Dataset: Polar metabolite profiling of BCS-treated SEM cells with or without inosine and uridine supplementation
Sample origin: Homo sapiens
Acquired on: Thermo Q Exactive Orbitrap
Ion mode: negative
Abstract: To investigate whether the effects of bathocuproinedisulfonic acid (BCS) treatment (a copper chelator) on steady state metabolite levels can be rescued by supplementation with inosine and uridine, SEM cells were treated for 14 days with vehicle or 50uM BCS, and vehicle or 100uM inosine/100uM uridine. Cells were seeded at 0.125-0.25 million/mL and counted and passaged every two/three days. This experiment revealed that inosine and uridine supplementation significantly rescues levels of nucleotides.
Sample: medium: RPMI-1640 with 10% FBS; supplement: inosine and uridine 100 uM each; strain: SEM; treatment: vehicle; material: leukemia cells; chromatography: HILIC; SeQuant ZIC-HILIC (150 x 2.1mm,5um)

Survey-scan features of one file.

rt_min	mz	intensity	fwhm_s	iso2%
13.21	483.975	3.3e4	8	-
13.21	194.047	2.7e4	38	-
13.21	168.083	2.5e4	19	-
13.23	479.068	9.0e4	33	-
13.23	179.000	4.9e4	23	-
13.23	346.042	3.0e4	17	-
13.23	591.085	2.9e4	8	-
13.23	365.975	2.3e4	36	-
13.25	435.078	1.8e5	50	-
13.25	216.993	2.7e4	24	-
13.27	231.948	1.0e6	18	35
13.27	112.990	2.3e5	22	-
13.27	187.959	1.2e5	22	-
13.27	175.019	5.3e4	16	-
13.27	189.956	4.5e4	17	-
13.27	238.892	2.8e4	6	-
13.27	403.052	2.7e4	23	-
13.27	209.977	2.1e4	7	-
13.29	275.041	5.1e5	22	-
13.29	331.844	8.2e4	19	-
13.29	533.078	5.0e4	23	-
13.29	130.089	2.8e4	97	-
13.29	121.001	2.7e4	141	-
13.29	333.841	2.7e4	9	-
13.31	175.034	6.7e4	41	-
13.31	329.846	6.7e4	24	-
13.31	431.047	5.6e4	25	-
13.31	436.081	3.6e4	45	-
13.31	173.083	3.3e4	87	-
13.31	94.984	3.0e4	15	-
13.31	234.948	2.9e4	16	-
13.31	281.249	2.6e4	77	-
13.34	197.010	8.8e4	22	-
13.34	134.917	3.5e4	60	-
13.34	217.977	2.5e4	59	-
13.36	227.021	1.5e5	22	-
13.36	265.148	3.6e4	30	-
13.36	308.026	2.9e4	12	-
13.36	198.987	2.5e4	13	-
13.38	99.009	5.3e5	84	-
13.40	417.068	4.0e4	118	-
13.40	291.072	4.0e4	12	-
13.40	206.031	3.0e4	126	-
13.42	112.990	2.5e5	22	-
13.42	273.062	5.1e4	16	-
13.42	428.933	3.0e4	108	-
13.42	127.078	2.3e4	17	-
13.42	199.099	2.0e4	12	-
13.42	163.078	1.8e4	7	-
13.42	98.743	1.8e4	30	-
13.44	385.042	3.7e4	48	-
13.44	143.036	2.9e4	12	-
13.44	442.017	2.7e4	10	-
13.44	139.011	2.2e4	15	-
13.44	250.145	2.1e4	11	-
13.44	330.980	2.1e4	9	-
13.46	184.026	2.8e4	22	-
13.48	359.026	5.3e4	18	-
13.48	282.993	3.8e4	68	-
13.48	209.977	2.4e4	12	-
13.48	235.122	2.3e4	5	-
13.48	228.161	2.0e4	13	-
13.50	145.100	5.3e4	23	-
13.50	393.031	4.5e4	16	-
13.50	341.109	2.8e4	13	-
13.50	238.892	2.6e4	28	-
13.50	157.052	2.5e4	26	-
13.50	155.948	2.3e4	26	-
13.52	331.031	3.0e5	98	-
13.52	153.114	1.1e5	22	-
13.52	254.016	9.8e4	127	-
13.52	188.021	2.9e4	26	-
13.52	94.983	2.6e4	13	-
13.52	176.934	2.2e4	29	-
13.52	381.049	2.2e4	18	-
13.52	287.953	2.0e4	6	-
13.52	360.888	1.9e4	28	-
13.54	358.880	2.1e4	12	-
13.56	175.017	5.6e4	28	-
13.56	395.046	3.4e4	17	-
13.56	229.036	3.1e4	33	-
13.56	203.021	2.5e4	17	-
13.56	123.058	2.4e4	33	-
13.56	197.978	2.4e4	16	-
13.56	92.027	2.2e4	31	-
13.56	363.038	1.8e4	9	-
13.58	315.000	4.6e4	30	-
13.58	269.030	2.8e4	7	-
13.58	265.020	2.7e4	12	-
13.58	151.053	2.6e4	143	-
13.58	197.997	2.5e4	38	-
13.60	259.010	1.9e5	16	-
13.60	273.025	1.5e5	52	-
13.60	287.041	5.9e4	17	-
13.60	356.976	5.0e4	69	-
13.60	332.034	4.6e4	102	-
13.60	377.036	3.2e4	18	-
13.60	170.981	2.7e4	10	-
13.60	127.042	2.2e4	29	-
13.60	269.131	2.0e4	9	-
13.62	174.964	3.6e4	41	-
13.62	293.997	2.6e4	10	-
13.62	370.042	2.6e4	15	-
13.62	130.052	2.6e4	101	-
13.62	202.073	2.2e4	16	-
13.62	243.180	2.0e4	18	-
13.64	240.871	2.8e4	79	-
13.64	155.011	2.5e4	13	-
13.64	206.047	2.1e4	17	-
13.66	336.058	1.1e5	16	-
13.66	380.047	6.3e4	16	-
13.66	222.983	3.4e4	53	-
13.66	445.062	3.0e4	15	-
13.66	286.912	2.7e4	12	-
13.66	102.020	2.6e4	13	-
13.66	138.943	2.4e4	32	-
13.66	294.974	1.9e4	12	-
13.66	363.996	1.8e4	10	-
13.68	194.988	1.8e4	9	-
13.70	285.025	1.7e5	19	-
13.70	271.473	2.7e4	34	-
13.70	150.003	2.1e4	25	-
13.72	124.005	4.3e4	7	-
13.72	165.032	2.0e4	13	-
13.72	403.033	1.9e4	15	-
13.74	330.980	2.8e4	63	-
13.74	335.008	1.8e4	13	-
13.76	333.047	1.6e5	39	-
13.76	317.015	7.6e4	22	-
13.76	369.008	5.9e4	19	-
13.76	294.904	3.0e4	17	-
13.76	236.005	2.9e4	27	-
13.76	199.955	2.1e4	23	-
13.76	164.985	2.0e4	22	-
13.78	349.031	1.4e5	17	-
13.78	271.009	7.5e4	30	-
13.78	188.021	3.0e4	41	-
13.78	140.984	3.0e4	17	-
13.78	198.987	2.6e4	73	-
13.78	371.975	2.2e4	16	-
13.78	405.067	2.2e4	12	-
13.78	235.122	2.1e4	10	-
13.78	116.008	1.9e4	10	-
13.80	175.033	6.1e4	32	-
13.80	175.087	2.6e4	19	-
13.80	333.019	2.5e4	16	-
13.80	359.062	2.4e4	18	-
13.80	194.928	2.2e4	14	-
13.80	329.015	2.2e4	26	-
13.82	175.018	5.0e4	19	-
13.82	387.057	2.7e4	12	-
13.84	319.013	4.1e4	30	-
13.84	253.002	4.0e4	58	-
13.84	361.042	3.1e4	16	-
13.84	155.011	3.1e4	13	-
13.84	260.873	2.5e4	38	-
13.84	194.988	2.1e4	8	-
13.84	200.003	1.8e4	6	-
13.86	541.068	7.0e4	19	-
13.86	174.014	3.9e4	58	-
13.86	169.989	3.0e4	36	-
13.86	215.020	2.3e4	25	-
13.86	269.131	2.0e4	8	-
13.88	243.180	2.2e4	36	-
13.88	427.958	1.9e4	24	-
13.88	111.030	1.9e4	16	-
13.90	189.041	2.9e4	37	-
13.90	169.099	2.3e4	25	-
13.90	127.078	2.1e4	28	-
13.90	173.119	2.0e4	11	-
13.92	94.984	2.6e4	8	-
13.94	377.037	2.8e4	34	-
13.94	131.073	2.1e4	18	-
13.94	235.954	2.1e4	24	-
13.96	196.977	5.7e4	17	-
13.96	301.051	5.0e4	30	-
13.96	253.077	2.6e4	20	-
13.98	396.970	1.0e5	10	-
13.98	124.005	3.6e4	36	-
13.98	201.078	2.2e4	16	-
14.00	369.198	4.2e4	17	-
14.00	182.110	3.6e4	24	-
14.00	379.206	2.9e4	17	-
14.00	143.036	2.4e4	52	-
14.00	465.052	2.1e4	11	-
14.00	250.145	2.0e4	25	-
14.02	131.084	4.6e5	25	-
14.02	205.095	9.1e4	24	-
14.02	178.061	8.8e4	29	-
14.02	293.054	6.7e4	24	-
14.02	562.972	3.0e4	13	-
14.02	211.061	2.8e4	25	-
14.02	231.063	2.6e4	20	-
14.02	197.997	2.6e4	12	-
14.02	165.032	2.1e4	11	-
14.04	286.912	2.9e4	19	-
14.04	199.098	1.9e4	10	-
14.06	442.932	7.7e4	22	-
14.06	274.950	6.0e4	53	-
14.06	228.000	3.4e4	48	-
